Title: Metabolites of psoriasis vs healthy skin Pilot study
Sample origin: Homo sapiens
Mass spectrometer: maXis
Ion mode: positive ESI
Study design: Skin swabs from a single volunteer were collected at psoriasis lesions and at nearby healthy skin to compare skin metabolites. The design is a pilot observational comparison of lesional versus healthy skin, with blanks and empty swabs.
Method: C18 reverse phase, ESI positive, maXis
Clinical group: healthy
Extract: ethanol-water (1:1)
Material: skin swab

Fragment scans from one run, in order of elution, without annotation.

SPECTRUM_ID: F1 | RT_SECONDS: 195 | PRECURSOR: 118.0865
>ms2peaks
- 118.041[19]
- 118.085[100]

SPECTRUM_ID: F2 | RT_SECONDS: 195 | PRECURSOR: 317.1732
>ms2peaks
- 107.050[100]
- 133.064[65]
- 145.066[41]
- 155.101[33]
- 175.098[34]
- 187.109[40]
- 208.067[33]
- 233.085[33]
- 283.157[48]
- 315.164[30]

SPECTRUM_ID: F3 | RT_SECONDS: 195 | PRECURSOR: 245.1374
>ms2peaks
- 113.134[36]
- 139.116[36]
- 178.125[51]
- 205.067[41]
- 205.132[100]
- 215.017[42]
- 225.114[39]
- 227.128[42]
- 229.140[35]
- 245.134[80]

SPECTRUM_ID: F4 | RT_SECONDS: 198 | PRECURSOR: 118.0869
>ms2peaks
- 108.081[23]
- 118.088[100]

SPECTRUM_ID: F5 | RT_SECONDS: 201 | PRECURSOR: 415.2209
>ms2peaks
- 129.058[16]
- 140.859[13]
- 158.041[12]
- 181.045[13]
- 193.133[12]
- 223.147[15]
- 233.079[100]
- 234.082[20]
- 303.133[13]
- 324.181[14]

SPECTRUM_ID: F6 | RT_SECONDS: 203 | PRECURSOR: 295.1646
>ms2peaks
- 121.041[64]
- 149.099[28]
- 153.092[30]
- 207.079[27]
- 215.020[42]
- 223.075[32]
- 248.012[27]
- 277.154[46]
- 279.137[38]
- 295.165[100]

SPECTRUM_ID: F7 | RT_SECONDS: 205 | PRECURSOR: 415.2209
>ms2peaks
- 149.097[13]
- 160.044[14]
- 165.155[13]
- 174.136[12]
- 233.078[100]
- 234.084[15]
- 234.133[13]
- 277.219[15]
- 326.242[13]
- 347.189[13]

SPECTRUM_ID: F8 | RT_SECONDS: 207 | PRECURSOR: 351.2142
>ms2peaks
- 111.044[20]
- 113.098[19]
- 169.053[17]
- 173.010[21]
- 183.102[18]
- 193.086[20]
- 275.172[20]
- 333.197[21]
- 335.179[27]
- 351.214[100]

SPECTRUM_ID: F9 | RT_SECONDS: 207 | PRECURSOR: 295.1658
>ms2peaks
- 109.063[29]
- 127.114[28]
- 139.111[47]
- 185.117[30]
- 203.124[30]
- 241.142[46]
- 259.156[54]
- 277.154[40]
- 278.151[44]
- 295.163[100]

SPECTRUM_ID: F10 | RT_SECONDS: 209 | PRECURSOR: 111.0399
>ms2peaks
- 93.044[100]
- 96.935[68]
- 97.084[45]

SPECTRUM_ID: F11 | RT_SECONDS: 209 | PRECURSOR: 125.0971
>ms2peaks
- 107.087[46]
- 125.097[100]

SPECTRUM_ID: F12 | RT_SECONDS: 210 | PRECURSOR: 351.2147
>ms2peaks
- 99.042[20]
- 184.061[22]
- 191.107[20]
- 209.109[19]
- 217.136[22]
- 251.213[20]
- 304.124[19]
- 335.157[21]
- 335.226[24]
- 351.216[100]

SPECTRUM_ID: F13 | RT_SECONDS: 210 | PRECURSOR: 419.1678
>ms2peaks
- 95.090[62]
- 171.135[77]
- 178.093[54]
- 199.152[58]
- 250.162[54]
- 315.088[59]
- 331.137[72]
- 361.185[56]
- 384.213[58]
- 401.159[100]

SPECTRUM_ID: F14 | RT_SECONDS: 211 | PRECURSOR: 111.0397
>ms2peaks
- 79.022[51]
- 88.025[100]
- 108.023[58]

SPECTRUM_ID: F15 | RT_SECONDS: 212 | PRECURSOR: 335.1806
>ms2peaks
- 137.060[43]
- 150.057[27]
- 156.086[29]
- 163.150[34]
- 189.128[29]
- 226.186[31]
- 238.163[27]
- 281.200[27]
- 316.132[27]
- 335.184[100]

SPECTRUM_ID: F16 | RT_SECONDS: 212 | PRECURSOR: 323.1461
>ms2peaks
- 120.080[95]
- 159.078[97]
- 179.135[79]
- 181.090[100]
- 203.119[68]
- 219.097[68]
- 241.077[74]
- 289.186[93]
- 307.190[89]
- 309.966[73]

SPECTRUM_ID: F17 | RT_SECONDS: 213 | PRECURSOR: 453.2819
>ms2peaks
- 115.073[31]
- 143.107[42]
- 157.084[36]
- 193.119[31]
- 291.161[34]
- 398.262[43]
- 434.229[37]
- 437.254[32]
- 451.266[43]
- 453.288[100]

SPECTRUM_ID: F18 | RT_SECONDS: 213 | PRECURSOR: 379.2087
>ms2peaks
- 189.134[54]
- 227.129[50]
- 231.171[54]
- 243.131[54]
- 261.110[47]
- 276.136[59]
- 319.228[48]
- 363.065[48]
- 377.195[52]
- 379.209[100]

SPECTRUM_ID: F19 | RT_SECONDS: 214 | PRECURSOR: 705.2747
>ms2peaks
- 181.050[100]
- 182.054[12]
- 199.061[11]
- 219.053[10]
- 325.093[14]
- 327.164[12]
- 343.104[13]
- 344.107[14]
- 349.200[9]
- 435.186[10]

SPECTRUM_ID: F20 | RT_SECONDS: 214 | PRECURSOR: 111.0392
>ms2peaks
- 74.975[80]
- 77.998[51]
- 79.015[52]
- 87.006[90]
- 88.021[94]
- 99.015[100]
- 99.064[18]
- 99.960[17]

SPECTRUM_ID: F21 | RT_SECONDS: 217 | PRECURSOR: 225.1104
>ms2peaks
- 97.969[100]
- 127.076[44]
- 139.069[44]
- 143.185[44]
- 167.110[44]
- 183.156[53]
- 191.025[48]
- 193.921[56]
- 206.041[43]
- 225.112[99]

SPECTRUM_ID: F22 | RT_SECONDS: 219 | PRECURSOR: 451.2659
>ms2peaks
- 151.077[23]
- 171.119[20]
- 185.112[19]
- 213.066[19]
- 237.111[23]
- 245.140[23]
- 307.064[25]
- 351.231[23]
- 449.253[41]
- 451.262[100]

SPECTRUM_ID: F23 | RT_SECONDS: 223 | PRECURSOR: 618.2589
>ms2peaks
- 124.078[34]
- 175.150[28]
- 238.979[31]
- 340.206[29]
- 407.206[30]
- 416.205[28]
- 472.184[38]
- 560.377[34]
- 615.248[31]
- 618.264[100]

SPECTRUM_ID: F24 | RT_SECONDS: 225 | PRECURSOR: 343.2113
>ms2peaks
- 107.085[63]
- 113.096[65]
- 116.069[62]
- 160.087[70]
- 166.060[63]
- 169.048[65]
- 283.203[65]
- 289.183[100]
- 302.089[70]
- 309.172[66]

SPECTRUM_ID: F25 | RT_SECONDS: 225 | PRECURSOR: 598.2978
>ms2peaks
- 123.079[14]
- 166.065[15]
- 177.129[15]
- 184.074[85]
- 184.107[14]
- 205.058[17]
- 209.081[22]
- 561.276[15]
- 596.345[15]
- 598.298[100]

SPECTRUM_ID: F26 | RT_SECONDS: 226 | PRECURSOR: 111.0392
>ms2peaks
- 79.020[71]
- 87.006[100]
- 88.026[44]
- 97.031[53]
- 98.117[16]
- 99.013[97]
- 100.030[50]
- 106.037[54]
- 111.038[27]

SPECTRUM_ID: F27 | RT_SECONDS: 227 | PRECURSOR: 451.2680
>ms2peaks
- 93.069[37]
- 99.048[37]
- 143.069[37]
- 167.066[34]
- 253.100[36]
- 393.200[35]
- 436.249[38]
- 449.218[46]
- 449.254[58]
- 451.271[100]

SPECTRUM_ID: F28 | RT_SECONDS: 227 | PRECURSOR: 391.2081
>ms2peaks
- 111.080[38]
- 151.117[53]
- 174.084[40]
- 209.090[53]
- 245.141[42]
- 341.248[42]
- 359.151[44]
- 359.213[84]
- 389.250[68]
- 391.211[100]

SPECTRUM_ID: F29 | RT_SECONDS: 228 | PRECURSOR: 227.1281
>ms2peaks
- 111.044[10]
- 117.071[10]
- 135.119[10]
- 145.097[10]
- 163.112[14]
- 181.123[9]
- 209.116[12]
- 211.099[9]
- 217.091[9]
- 227.130[100]

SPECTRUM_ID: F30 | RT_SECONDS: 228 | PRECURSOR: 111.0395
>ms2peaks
- 75.023[94]
- 77.997[98]
- 79.018[96]
- 97.029[87]
- 99.012[100]

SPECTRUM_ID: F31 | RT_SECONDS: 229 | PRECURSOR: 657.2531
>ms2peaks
- 111.074[9]
- 149.063[9]
- 155.073[13]
- 167.038[11]
- 181.051[100]
- 193.083[10]
- 199.063[22]
- 209.086[10]
- 297.146[14]
- 343.103[37]

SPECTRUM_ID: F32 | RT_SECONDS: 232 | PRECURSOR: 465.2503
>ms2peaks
- 139.076[72]
- 227.126[63]
- 228.131[62]
- 246.138[85]
- 249.169[58]
- 307.207[52]
- 318.678[59]
- 407.266[52]
- 431.229[100]
- 448.260[52]

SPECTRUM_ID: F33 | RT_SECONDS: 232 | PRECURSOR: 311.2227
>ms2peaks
- 79.054[64]
- 97.064[62]
- 99.048[67]
- 189.123[67]
- 211.170[82]
- 217.159[83]
- 275.218[67]
- 283.127[67]
- 293.213[63]
- 311.219[100]

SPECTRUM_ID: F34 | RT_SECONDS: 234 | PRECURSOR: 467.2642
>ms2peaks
- 183.100[71]
- 184.126[40]
- 226.109[40]
- 233.972[64]
- 280.078[45]
- 294.130[50]
- 431.231[42]
- 449.253[40]
- 465.244[45]
- 467.261[100]

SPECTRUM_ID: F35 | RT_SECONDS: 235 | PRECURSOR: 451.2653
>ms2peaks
- 125.096[26]
- 133.100[25]
- 145.076[24]
- 265.141[24]
- 311.669[30]
- 345.181[25]
- 385.199[26]
- 397.227[25]
- 449.249[46]
- 451.265[100]

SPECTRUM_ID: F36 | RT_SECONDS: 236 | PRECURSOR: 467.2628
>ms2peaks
- 85.066[39]
- 193.160[38]
- 225.795[40]
- 227.129[78]
- 227.186[38]
- 287.185[39]
- 361.189[46]
- 421.208[44]
- 465.247[72]
- 467.258[100]

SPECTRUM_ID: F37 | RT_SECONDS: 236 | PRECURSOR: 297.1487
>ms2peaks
- 89.059[38]
- 139.064[44]
- 143.098[43]
- 211.070[36]
- 212.085[37]
- 227.141[36]
- 237.089[67]
- 237.130[39]
- 279.136[46]
- 297.152[100]

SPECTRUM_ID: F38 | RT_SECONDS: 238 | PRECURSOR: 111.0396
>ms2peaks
- 79.013[45]
- 88.021[60]
- 89.866[6]
- 90.947[37]
- 93.067[50]
- 97.031[72]
- 99.014[100]
- 100.026[27]
- 105.016[78]

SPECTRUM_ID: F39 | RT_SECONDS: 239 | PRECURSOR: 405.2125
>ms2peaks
- 157.088[53]
- 189.112[55]
- 207.097[48]
- 213.111[100]
- 217.109[67]
- 217.140[61]
- 227.129[69]
- 227.171[51]
- 245.147[88]
- 387.203[86]

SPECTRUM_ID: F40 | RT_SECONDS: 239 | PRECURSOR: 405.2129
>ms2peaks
- 175.100[43]
- 199.096[55]
- 203.128[68]
- 213.111[67]
- 227.126[69]
- 243.121[45]
- 245.145[53]
- 383.259[43]
- 387.201[100]
- 403.252[50]

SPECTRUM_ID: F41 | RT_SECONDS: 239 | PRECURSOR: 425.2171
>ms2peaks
- 117.073[36]
- 125.101[31]
- 187.149[26]
- 252.137[29]
- 274.299[29]
- 395.126[26]
- 423.145[33]
- 423.242[27]
- 423.272[38]
- 425.215[100]

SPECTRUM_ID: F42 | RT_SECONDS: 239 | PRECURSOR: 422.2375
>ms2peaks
- 123.037[43]
- 187.092[43]
- 217.108[59]
- 217.144[60]
- 227.130[50]
- 231.123[65]
- 321.000[45]
- 351.261[56]
- 387.202[100]
- 387.245[71]

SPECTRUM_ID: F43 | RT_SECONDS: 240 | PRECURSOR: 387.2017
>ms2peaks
- 125.059[79]
- 155.106[76]
- 181.106[84]
- 205.092[81]
- 217.162[91]
- 264.119[78]
- 291.975[80]
- 329.121[80]
- 353.242[78]
- 385.223[100]

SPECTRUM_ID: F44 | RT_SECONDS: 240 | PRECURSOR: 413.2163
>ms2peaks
- 99.040[17]
- 111.090[17]
- 197.079[21]
- 197.129[18]
- 205.953[20]
- 215.128[18]
- 301.174[17]
- 319.221[16]
- 360.218[24]
- 413.212[100]

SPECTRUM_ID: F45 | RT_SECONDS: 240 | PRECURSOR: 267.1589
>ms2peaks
- 85.064[91]
- 123.046[94]
- 125.094[88]
- 177.055[88]
- 178.144[88]
- 191.105[82]
- 207.144[97]
- 221.109[100]
- 244.108[100]
- 249.153[96]

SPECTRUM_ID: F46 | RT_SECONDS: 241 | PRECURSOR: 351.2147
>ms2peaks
- 90.062[50]
- 105.034[50]
- 125.058[54]
- 135.080[49]
- 205.127[49]
- 229.090[49]
- 251.121[55]
- 277.793[56]
- 290.080[49]
- 351.216[100]

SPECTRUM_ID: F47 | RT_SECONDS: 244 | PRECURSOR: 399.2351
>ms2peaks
- 95.050[32]
- 109.067[28]
- 139.078[32]
- 143.104[48]
- 183.094[35]
- 205.108[30]
- 350.110[29]
- 365.187[30]
- 397.177[46]
- 399.235[100]

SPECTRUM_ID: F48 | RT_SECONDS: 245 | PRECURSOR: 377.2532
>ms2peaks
- 141.076[55]
- 215.181[71]
- 217.146[97]
- 295.191[57]
- 318.192[57]
- 325.191[56]
- 359.247[100]
- 360.245[88]
- 368.147[65]
- 375.173[79]

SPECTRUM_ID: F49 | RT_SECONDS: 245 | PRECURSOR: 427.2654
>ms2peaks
- 121.067[21]
- 141.089[18]
- 151.038[22]
- 205.124[24]
- 237.160[18]
- 309.133[20]
- 386.120[21]
- 393.223[19]
- 409.281[18]
- 427.267[100]

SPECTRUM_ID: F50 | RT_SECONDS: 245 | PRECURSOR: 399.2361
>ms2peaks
- 156.075[49]
- 183.099[56]
- 196.097[47]
- 205.129[51]
- 209.152[50]
- 231.077[47]
- 266.058[51]
- 273.157[50]
- 313.658[55]
- 399.241[100]

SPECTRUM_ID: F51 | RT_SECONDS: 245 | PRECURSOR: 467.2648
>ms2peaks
- 109.063[100]
- 203.110[80]
- 223.096[81]
- 249.109[77]
- 271.154[93]
- 331.194[71]
- 351.246[71]
- 367.007[77]
- 401.127[96]
- 435.219[75]

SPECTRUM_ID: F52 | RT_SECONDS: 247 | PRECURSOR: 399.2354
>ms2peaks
- 141.093[28]
- 169.110[20]
- 215.178[20]
- 231.167[21]
- 239.145[26]
- 253.793[27]
- 277.118[22]
- 365.201[23]
- 367.221[36]
- 399.233[100]

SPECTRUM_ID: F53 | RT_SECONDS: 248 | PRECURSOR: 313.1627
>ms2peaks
- 122.104[37]
- 133.105[38]
- 143.109[33]
- 149.069[42]
- 161.100[39]
- 174.800[45]
- 219.144[35]
- 220.837[41]
- 295.122[34]
- 313.167[100]

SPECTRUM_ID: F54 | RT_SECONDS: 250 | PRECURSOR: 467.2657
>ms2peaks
- 137.067[23]
- 151.077[27]
- 153.053[22]
- 177.129[21]
- 325.091[22]
- 334.015[27]
- 427.761[21]
- 449.341[22]
- 450.256[23]
- 467.266[100]

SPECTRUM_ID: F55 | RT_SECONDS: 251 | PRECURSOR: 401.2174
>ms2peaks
- 125.095[28]
- 157.085[25]
- 175.094[34]
- 181.047[31]
- 227.123[22]
- 266.107[24]
- 309.266[21]
- 367.209[30]
- 385.205[23]
- 401.214[100]

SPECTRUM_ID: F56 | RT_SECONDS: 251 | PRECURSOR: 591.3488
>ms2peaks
- 113.092[5]
- 155.091[5]
- 191.085[6]
- 205.102[6]
- 233.133[21]
- 234.140[7]
- 278.191[100]
- 279.193[28]
- 280.197[11]
- 591.351[6]

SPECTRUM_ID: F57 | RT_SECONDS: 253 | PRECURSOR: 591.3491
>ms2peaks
- 137.098[21]
- 145.152[20]
- 167.071[18]
- 231.122[20]
- 233.130[22]
- 251.120[20]
- 261.136[18]
- 278.191[100]
- 279.196[37]
- 555.273[20]

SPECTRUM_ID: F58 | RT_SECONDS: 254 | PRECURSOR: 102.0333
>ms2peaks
- 79.017[100]
- 88.023[39]

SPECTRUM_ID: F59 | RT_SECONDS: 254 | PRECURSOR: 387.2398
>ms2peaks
- 105.071[24]
- 182.057[25]
- 189.093[29]
- 190.114[27]
- 291.198[27]
- 315.157[43]
- 351.219[47]
- 369.253[28]
- 371.208[26]
- 387.238[100]

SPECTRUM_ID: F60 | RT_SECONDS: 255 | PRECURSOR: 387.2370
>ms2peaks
- 110.037[47]
- 143.116[50]
- 155.145[50]
- 183.108[52]
- 190.100[53]
- 201.129[74]
- 215.128[60]
- 258.112[50]
- 369.226[51]
- 387.235[100]

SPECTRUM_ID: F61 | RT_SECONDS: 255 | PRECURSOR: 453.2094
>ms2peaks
- 107.087[29]
- 203.107[27]
- 235.016[26]
- 303.147[42]
- 355.304[30]
- 396.150[33]
- 401.247[26]
- 419.224[26]
- 451.263[100]
- 453.212[68]

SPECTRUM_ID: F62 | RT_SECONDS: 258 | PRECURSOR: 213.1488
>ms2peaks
- 93.070[100]
- 106.033[25]
- 131.080[33]
- 135.119[72]
- 149.131[28]
- 150.134[44]
- 157.016[33]
- 159.128[56]
- 173.020[48]
- 195.131[37]

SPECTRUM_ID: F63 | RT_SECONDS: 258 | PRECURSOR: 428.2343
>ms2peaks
- 97.066[19]
- 125.063[19]
- 135.036[18]
- 161.115[19]
- 211.139[17]
- 228.188[17]
- 386.179[20]
- 405.071[18]
- 412.171[20]
- 428.231[100]

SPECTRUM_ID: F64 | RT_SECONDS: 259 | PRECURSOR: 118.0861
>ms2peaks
- 82.898[22]
- 118.087[100]

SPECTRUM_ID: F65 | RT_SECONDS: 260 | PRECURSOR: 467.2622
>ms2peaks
- 186.065[57]
- 192.109[57]
- 227.138[57]
- 245.128[58]
- 263.141[68]
- 270.114[58]
- 317.143[65]
- 464.280[60]
- 465.213[91]
- 465.266[100]

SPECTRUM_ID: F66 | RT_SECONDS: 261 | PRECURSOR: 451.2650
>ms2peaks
- 167.074[30]
- 179.100[29]
- 193.115[28]
- 217.157[32]
- 243.183[31]
- 269.079[31]
- 392.199[28]
- 399.236[31]
- 449.255[52]
- 451.266[100]

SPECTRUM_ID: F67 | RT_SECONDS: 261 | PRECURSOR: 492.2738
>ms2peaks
- 227.132[100]
- 249.115[60]
- 271.131[57]
- 323.165[49]
- 433.260[58]
- 440.265[52]
- 441.187[52]
- 455.263[79]
- 473.258[67]
- 489.246[65]

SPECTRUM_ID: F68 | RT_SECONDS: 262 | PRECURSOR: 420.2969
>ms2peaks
- 95.082[32]
- 121.104[32]
- 171.140[30]
- 195.144[32]
- 229.147[100]
- 235.135[30]
- 244.201[39]
- 264.113[31]
- 385.221[32]
- 386.218[32]

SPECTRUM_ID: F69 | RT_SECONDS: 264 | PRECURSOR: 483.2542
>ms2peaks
- 91.053[58]
- 117.091[56]
- 123.038[64]
- 137.057[100]
- 163.112[58]
- 183.135[84]
- 319.107[56]
- 327.119[59]
- 449.329[68]
- 483.252[64]

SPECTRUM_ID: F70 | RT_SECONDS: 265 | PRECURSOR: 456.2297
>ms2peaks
- 83.052[9]
- 99.050[12]
- 211.094[27]
- 212.094[10]
- 239.125[27]
- 245.138[11]
- 267.119[30]
- 386.406[10]
- 401.172[11]
- 456.228[100]

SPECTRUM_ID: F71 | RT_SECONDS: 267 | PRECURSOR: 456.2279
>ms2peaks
- 148.067[38]
- 153.100[43]
- 167.138[38]
- 189.090[55]
- 197.092[44]
- 207.159[38]
- 239.125[62]
- 239.170[52]
- 419.285[39]
- 456.226[100]

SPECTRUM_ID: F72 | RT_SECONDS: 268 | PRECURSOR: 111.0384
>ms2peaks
- 87.002[95]
- 88.021[80]
- 96.011[100]
- 97.030[97]
- 99.016[88]
- 100.032[91]
- 102.030[98]

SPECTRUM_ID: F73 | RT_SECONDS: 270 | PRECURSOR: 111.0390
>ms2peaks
- 88.019[29]
- 96.013[85]
- 97.029[49]
- 98.016[55]
- 99.013[100]

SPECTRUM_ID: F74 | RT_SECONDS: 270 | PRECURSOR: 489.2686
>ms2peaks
- 137.097[33]
- 150.077[35]
- 191.111[35]
- 214.129[33]
- 227.129[100]
- 245.137[58]
- 283.152[71]
- 315.188[35]
- 467.309[33]
- 471.252[57]

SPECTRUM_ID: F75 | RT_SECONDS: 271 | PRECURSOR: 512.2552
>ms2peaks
- 267.118[86]
- 269.082[76]
- 285.093[72]
- 332.107[88]
- 351.194[94]
- 383.210[73]
- 421.269[77]
- 457.209[82]
- 463.274[90]
- 512.256[100]

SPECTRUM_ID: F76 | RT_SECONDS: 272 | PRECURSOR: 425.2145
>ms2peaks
- 95.028[44]
- 162.131[38]
- 178.120[36]
- 181.053[36]
- 277.061[37]
- 389.275[37]
- 399.171[42]
- 423.197[42]
- 423.236[43]
- 425.215[100]

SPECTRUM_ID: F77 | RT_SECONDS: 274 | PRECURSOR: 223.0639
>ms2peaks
- 99.046[12]
- 111.078[10]
- 178.149[11]
- 192.013[13]
- 201.092[11]
- 202.100[23]
- 207.040[15]
- 209.013[21]
- 211.005[11]
- 223.063[100]

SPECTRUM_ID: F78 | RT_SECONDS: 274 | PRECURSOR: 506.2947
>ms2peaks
- 145.092[36]
- 161.133[36]
- 167.125[37]
- 184.072[42]
- 218.095[39]
- 283.157[58]
- 453.251[100]
- 471.250[60]
- 473.263[40]
- 473.778[37]

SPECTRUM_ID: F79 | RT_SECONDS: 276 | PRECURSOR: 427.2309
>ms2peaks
- 119.087[42]
- 170.122[45]
- 193.044[43]
- 209.080[46]
- 239.154[42]
- 275.192[41]
- 287.138[41]
- 393.264[56]
- 395.278[44]
- 427.231[100]

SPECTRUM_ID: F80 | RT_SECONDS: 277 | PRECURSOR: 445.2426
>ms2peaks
- 137.095[33]
- 143.140[33]
- 145.105[36]
- 171.101[50]
- 227.126[100]
- 241.145[47]
- 251.077[34]
- 391.251[35]
- 409.222[40]
- 409.303[32]

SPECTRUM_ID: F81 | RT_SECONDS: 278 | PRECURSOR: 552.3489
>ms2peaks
- 122.110[69]
- 263.151[75]
- 281.046[75]
- 282.204[72]
- 335.157[76]
- 434.266[73]
- 459.196[67]
- 537.356[71]
- 549.333[94]
- 552.352[100]

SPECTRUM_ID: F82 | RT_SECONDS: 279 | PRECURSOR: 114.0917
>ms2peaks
- 96.081[10]
- 114.092[100]

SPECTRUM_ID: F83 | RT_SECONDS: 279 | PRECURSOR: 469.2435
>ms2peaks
- 95.053[25]
- 97.076[21]
- 140.070[24]
- 173.161[26]
- 184.072[21]
- 225.111[26]
- 246.147[22]
- 435.275[22]
- 467.283[22]
- 469.238[100]

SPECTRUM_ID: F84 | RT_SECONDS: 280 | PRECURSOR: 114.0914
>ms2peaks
- 94.048[19]
- 114.092[100]

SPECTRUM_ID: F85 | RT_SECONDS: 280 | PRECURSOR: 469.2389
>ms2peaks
- 140.067[26]
- 197.190[23]
- 199.063[24]
- 225.109[28]
- 309.172[23]
- 435.236[33]
- 466.712[25]
- 467.246[34]
- 467.277[27]
- 469.238[100]

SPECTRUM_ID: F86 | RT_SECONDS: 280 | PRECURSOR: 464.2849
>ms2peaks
- 133.065[54]
- 175.077[63]
- 214.144[58]
- 259.152[62]
- 279.124[78]
- 297.133[100]
- 401.215[65]
- 429.189[64]
- 429.247[85]
- 436.423[79]

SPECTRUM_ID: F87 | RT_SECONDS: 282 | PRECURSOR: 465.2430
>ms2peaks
- 95.084[49]
- 111.044[46]
- 133.067[68]
- 235.178[59]
- 245.132[61]
- 279.114[44]
- 307.151[55]
- 410.220[50]
- 463.271[100]
- 465.249[58]

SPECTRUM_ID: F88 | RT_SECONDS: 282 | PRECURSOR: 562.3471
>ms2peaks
- 127.076[68]
- 153.127[66]
- 163.109[100]
- 185.133[67]
- 189.087[72]
- 245.140[90]
- 307.228[71]
- 489.357[72]
- 527.326[70]
- 532.933[70]

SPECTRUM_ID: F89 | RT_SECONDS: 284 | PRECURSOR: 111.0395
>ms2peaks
- 87.006[100]
- 93.033[30]
- 97.035[67]
- 98.918[11]
- 106.031[44]
- 108.017[23]

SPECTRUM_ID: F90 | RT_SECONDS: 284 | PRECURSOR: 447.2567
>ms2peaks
- 99.110[34]
- 106.088[34]
- 133.105[49]
- 167.143[34]
- 206.136[42]
- 227.134[68]
- 240.232[55]
- 295.174[37]
- 307.269[59]
- 429.253[100]

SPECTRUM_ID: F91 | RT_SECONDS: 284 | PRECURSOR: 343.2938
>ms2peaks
- 214.100[3]
- 239.065[4]
- 240.233[100]
- 241.235[22]
- 343.295[13]

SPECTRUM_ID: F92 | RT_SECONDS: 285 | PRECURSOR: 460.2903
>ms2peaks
- 123.044[42]
- 127.123[45]
- 153.097[41]
- 163.113[43]
- 209.083[44]
- 217.144[69]
- 307.200[44]
- 423.026[46]
- 425.259[100]
- 443.307[41]

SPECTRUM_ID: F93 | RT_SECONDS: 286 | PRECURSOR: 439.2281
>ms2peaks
- 137.095[37]
- 166.096[35]
- 219.135[36]
- 225.102[40]
- 261.146[36]
- 334.924[38]
- 371.216[34]
- 415.018[34]
- 437.245[34]
- 439.231[100]

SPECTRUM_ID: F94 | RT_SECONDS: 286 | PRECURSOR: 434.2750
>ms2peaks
- 91.055[34]
- 171.111[42]
- 172.109[36]
- 189.112[78]
- 245.136[37]
- 268.160[35]
- 390.237[41]
- 399.235[100]
- 400.241[72]
- 401.187[40]

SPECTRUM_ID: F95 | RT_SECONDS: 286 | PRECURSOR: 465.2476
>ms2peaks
- 103.039[56]
- 123.079[57]
- 139.083[62]
- 167.104[53]
- 221.115[62]
- 225.153[61]
- 243.152[71]
- 271.118[100]
- 389.056[53]
- 397.972[62]

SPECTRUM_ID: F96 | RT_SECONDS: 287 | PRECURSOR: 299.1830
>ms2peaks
- 143.021[16]
- 165.132[16]
- 173.124[14]
- 267.100[16]
- 275.080[15]
- 281.170[14]
- 282.144[18]
- 283.184[13]
- 297.239[26]
- 299.183[100]

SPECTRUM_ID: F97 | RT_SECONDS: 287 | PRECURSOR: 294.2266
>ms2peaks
- 99.042[18]
- 135.119[17]
- 140.143[12]
- 158.907[12]
- 171.139[100]
- 193.152[13]
- 231.053[12]
- 235.059[18]
- 275.206[13]
- 278.222[12]

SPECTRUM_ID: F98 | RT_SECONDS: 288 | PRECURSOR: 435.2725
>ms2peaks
- 85.035[41]
- 128.069[45]
- 163.107[39]
- 227.131[100]
- 341.689[47]
- 399.239[42]
- 426.246[49]
- 433.219[46]
- 433.259[53]
- 435.275[58]

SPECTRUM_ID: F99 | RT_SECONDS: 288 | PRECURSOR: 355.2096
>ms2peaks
- 97.062[39]
- 107.087[35]
- 125.101[42]
- 167.106[100]
- 176.088[49]
- 181.090[35]
- 237.105[35]
- 237.185[36]
- 311.139[35]
- 332.788[37]

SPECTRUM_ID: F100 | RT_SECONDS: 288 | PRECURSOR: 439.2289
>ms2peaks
- 83.054[34]
- 119.082[31]
- 141.088[33]
- 199.098[39]
- 203.107[30]
- 226.106[34]
- 285.131[35]
- 405.231[35]
- 437.254[41]
- 439.227[100]

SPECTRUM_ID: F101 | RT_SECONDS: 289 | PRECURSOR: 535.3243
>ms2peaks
- 111.095[40]
- 137.098[44]
- 213.080[43]
- 313.194[49]
- 388.715[43]
- 393.310[38]
- 420.311[40]
- 505.686[39]
- 533.281[100]
- 533.308[73]

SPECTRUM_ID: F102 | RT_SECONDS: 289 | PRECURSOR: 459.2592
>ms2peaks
- 93.069[54]
- 109.099[58]
- 153.100[69]
- 225.079[56]
- 253.147[92]
- 270.156[56]
- 271.157[77]
- 423.245[100]
- 441.251[73]
- 441.300[58]

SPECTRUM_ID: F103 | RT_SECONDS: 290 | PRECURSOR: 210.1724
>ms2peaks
- 100.099[100]
- 138.127[45]
- 149.059[51]
- 153.090[25]
- 165.139[27]
- 175.092[32]
- 181.091[34]
- 193.121[26]
- 195.124[28]
- 199.110[35]

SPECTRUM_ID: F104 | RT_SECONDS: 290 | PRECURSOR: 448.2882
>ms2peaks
- 113.096[34]
- 133.066[35]
- 227.126[100]
- 243.157[71]
- 245.140[70]
- 245.181[40]
- 247.102[36]
- 261.145[48]
- 413.254[54]
- 416.258[48]

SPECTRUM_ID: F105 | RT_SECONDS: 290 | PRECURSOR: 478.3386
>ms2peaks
- 121.102[42]
- 163.112[43]
- 202.106[47]
- 203.042[42]
- 204.082[55]
- 241.101[45]
- 256.158[45]
- 327.116[42]
- 442.318[100]
- 460.326[62]

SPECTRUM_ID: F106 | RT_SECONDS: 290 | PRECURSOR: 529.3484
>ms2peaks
- 99.046[17]
- 129.054[19]
- 155.107[17]
- 201.126[17]
- 233.115[18]
- 373.222[17]
- 381.207[18]
- 441.287[20]
- 527.264[17]
- 529.349[100]

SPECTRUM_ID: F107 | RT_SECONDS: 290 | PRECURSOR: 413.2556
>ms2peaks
- 96.921[55]
- 141.090[60]
- 155.106[100]
- 183.136[92]
- 227.129[52]
- 263.129[59]
- 269.115[53]
- 379.244[92]
- 381.716[54]
- 411.228[53]

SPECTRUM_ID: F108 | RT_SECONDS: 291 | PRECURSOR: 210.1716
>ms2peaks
- 82.066[24]
- 84.077[14]
- 95.086[14]
- 100.099[100]
- 138.128[22]
- 165.141[18]
- 175.102[15]
- 193.008[13]
- 193.113[14]
- 195.119[16]

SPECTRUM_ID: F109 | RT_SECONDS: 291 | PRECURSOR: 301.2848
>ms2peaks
- 83.081[16]
- 85.112[17]
- 107.964[16]
- 133.087[15]
- 168.034[17]
- 240.233[100]
- 242.242[18]
- 249.106[17]
- 267.204[16]
- 301.287[50]

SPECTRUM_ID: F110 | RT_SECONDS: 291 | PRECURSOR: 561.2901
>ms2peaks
- 155.111[46]
- 159.078[38]
- 227.133[100]
- 231.124[45]
- 245.075[45]
- 251.131[37]
- 279.084[38]
- 282.174[34]
- 357.233[35]
- 559.300[35]

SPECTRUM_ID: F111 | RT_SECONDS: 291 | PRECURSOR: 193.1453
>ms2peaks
- 82.066[58]
- 83.072[100]
- 84.075[18]
- 85.908[16]
- 96.079[17]
- 117.093[18]
- 133.068[21]
- 138.123[39]
- 176.120[22]
- 193.144[16]

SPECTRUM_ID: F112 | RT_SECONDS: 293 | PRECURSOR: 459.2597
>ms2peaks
- 177.102[70]
- 214.071[64]
- 223.162[69]
- 227.127[100]
- 230.135[68]
- 245.155[67]
- 253.153[88]
- 425.259[67]
- 441.249[66]
- 442.254[65]

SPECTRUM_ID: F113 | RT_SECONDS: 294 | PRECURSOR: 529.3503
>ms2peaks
- 109.065[37]
- 121.066[35]
- 232.093[40]
- 235.120[36]
- 260.180[36]
- 442.219[35]
- 470.792[36]
- 507.510[39]
- 527.336[40]
- 529.346[100]

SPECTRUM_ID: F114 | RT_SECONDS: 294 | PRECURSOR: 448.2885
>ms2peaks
- 133.063[100]
- 134.068[63]
- 227.132[56]
- 243.158[63]
- 253.145[36]
- 290.212[32]
- 296.148[34]
- 297.129[38]
- 411.276[53]
- 413.245[54]

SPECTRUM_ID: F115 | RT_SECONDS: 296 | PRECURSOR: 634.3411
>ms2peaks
- 213.112[88]
- 245.139[89]
- 251.128[74]
- 363.190[78]
- 427.306[100]
- 553.270[74]
- 581.297[83]
- 597.356[76]
- 619.300[80]
- 632.380[90]

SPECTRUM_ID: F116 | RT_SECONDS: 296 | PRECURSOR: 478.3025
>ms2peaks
- 101.059[100]
- 228.149[100]
- 245.131[94]
- 271.151[89]
- 317.182[83]
- 384.283[83]
- 390.658[83]
- 418.260[87]
- 423.308[99]
- 476.221[89]

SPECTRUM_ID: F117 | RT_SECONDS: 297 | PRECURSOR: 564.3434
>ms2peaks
- 99.046[80]
- 143.101[88]
- 217.139[71]
- 223.132[71]
- 318.096[69]
- 340.129[100]
- 372.163[86]
- 420.230[71]
- 490.306[74]
- 501.319[72]

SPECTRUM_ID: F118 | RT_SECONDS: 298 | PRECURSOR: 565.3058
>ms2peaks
- 111.080[52]
- 125.097[56]
- 163.082[46]
- 177.134[49]
- 203.062[43]
- 319.175[43]
- 458.196[43]
- 471.224[41]
- 509.354[49]
- 563.352[100]
